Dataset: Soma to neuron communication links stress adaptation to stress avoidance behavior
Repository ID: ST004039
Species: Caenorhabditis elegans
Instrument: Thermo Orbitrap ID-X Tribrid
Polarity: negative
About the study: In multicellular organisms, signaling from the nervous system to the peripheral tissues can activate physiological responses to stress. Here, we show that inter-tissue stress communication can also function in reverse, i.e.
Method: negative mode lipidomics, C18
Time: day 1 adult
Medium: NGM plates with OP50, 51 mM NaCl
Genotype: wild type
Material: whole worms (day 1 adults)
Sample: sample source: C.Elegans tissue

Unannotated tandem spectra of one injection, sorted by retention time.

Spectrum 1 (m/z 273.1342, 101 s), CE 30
  59.0139=73
  87.0086=31
  213.0780=65
  267.0736=20
  273.1362=100

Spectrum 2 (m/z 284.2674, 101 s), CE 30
  54.3233=11
  55.2230=11
  59.0140=10
  64.5156=10
  70.5301=10
  95.6266=11
  110.4838=9
  284.2670=100

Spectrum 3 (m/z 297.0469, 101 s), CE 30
  59.0139=100
  112.0944=66
  243.2288=81

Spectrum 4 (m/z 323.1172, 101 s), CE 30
  56.9335=15
  135.3334=19
  150.9888=100
  192.9193=19
  238.5363=19
  248.6917=18

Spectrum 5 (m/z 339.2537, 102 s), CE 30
  173.9217=76
  265.2247=100

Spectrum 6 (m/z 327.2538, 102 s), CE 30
  59.0139=64
  113.0610=17
  327.2560=100

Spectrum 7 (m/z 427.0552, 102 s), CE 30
  59.0139=34
  106.1054=13
  211.7659=15
  296.0520=14
  367.0889=18
  427.0561=100

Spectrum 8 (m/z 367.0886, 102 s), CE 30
  247.0006=6
  258.9291=4
  282.9969=6
  351.0573=12
  367.0893=100

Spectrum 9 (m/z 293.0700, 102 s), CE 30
  59.0139=18
  233.1039=8
  293.0704=100

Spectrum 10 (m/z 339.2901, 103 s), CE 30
  59.0139=16
  138.0530=11
  194.0630=11
  339.2924=100

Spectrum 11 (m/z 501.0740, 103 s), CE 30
  55.9338=18
  59.0138=39
  101.8898=17
  113.0605=29
  284.9761=48
  353.0368=38
  369.7755=18
  501.0760=100

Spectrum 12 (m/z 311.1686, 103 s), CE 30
  50.3240=14
  200.5005=14
  311.1706=100

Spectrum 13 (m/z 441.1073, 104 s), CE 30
  59.0138=6
  100.0290=3
  225.0089=9
  293.0708=10
  335.4024=3
  357.0142=13
  425.0762=100
  441.1117=8

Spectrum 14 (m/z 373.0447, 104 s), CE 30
  59.0138=66
  65.0286=10
  116.9721=9
  225.0079=24
  277.0154=10
  357.0150=100

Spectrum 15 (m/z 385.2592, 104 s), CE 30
  59.0138=100
  66.8288=52
  90.1727=41
  92.5729=43
  112.3144=37
  149.7593=40

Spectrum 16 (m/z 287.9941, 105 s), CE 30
  59.0138=100
  203.9740=7
  227.9729=16

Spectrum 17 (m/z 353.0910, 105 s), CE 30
  59.0138=100
  209.9602=16
  271.2295=17
  293.0697=29

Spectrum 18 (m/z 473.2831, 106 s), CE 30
  59.0139=44
  90.0469=6
  136.1539=6
  188.1048=6
  205.8017=5
  207.2160=6
  346.0534=5
  357.3913=5
  473.2834=100

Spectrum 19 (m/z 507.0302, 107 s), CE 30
  72.0460=2
  281.2508=2
  284.9743=100
  285.9755=4
  358.9912=4
  375.0468=2

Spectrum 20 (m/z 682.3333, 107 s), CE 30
  94.6954=3
  130.3135=4
  141.0169=100
  526.2927=6

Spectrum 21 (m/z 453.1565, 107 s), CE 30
  97.0661=37
  448.2013=30
  453.1580=100

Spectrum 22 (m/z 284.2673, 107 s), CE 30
  59.0138=13
  230.2696=10
  284.2691=100

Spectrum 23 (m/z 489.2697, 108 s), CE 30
  59.0140=100
  86.0215=47
  283.1106=100

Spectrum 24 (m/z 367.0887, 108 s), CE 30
  59.0139=4
  104.0179=4
  170.1007=3
  351.0575=12
  367.0886=100

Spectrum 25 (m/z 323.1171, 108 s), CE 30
  54.2731=4
  64.6608=3
  117.0005=3
  150.9887=100
  158.5678=4
  323.1207=4

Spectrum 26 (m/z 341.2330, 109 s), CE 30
  59.0139=97
  87.0086=72
  328.0964=49
  341.2298=100

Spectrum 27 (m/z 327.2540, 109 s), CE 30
  57.8965=20
  59.0138=54
  327.2563=100

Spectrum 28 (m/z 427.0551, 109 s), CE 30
  59.0138=17
  211.7505=14
  246.7877=15
  295.0228=16
  367.0872=17
  427.0554=100

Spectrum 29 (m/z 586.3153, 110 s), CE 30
  151.2816=26
  301.2181=100
  319.4088=28
  332.1971=24
  526.2938=36

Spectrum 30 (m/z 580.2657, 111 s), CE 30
  61.9883=16
  171.9044=10
  247.2072=12
  301.2166=100
  313.6966=10
  346.2701=11
  362.7050=11
  498.2672=21
  562.0395=12
  563.0446=12
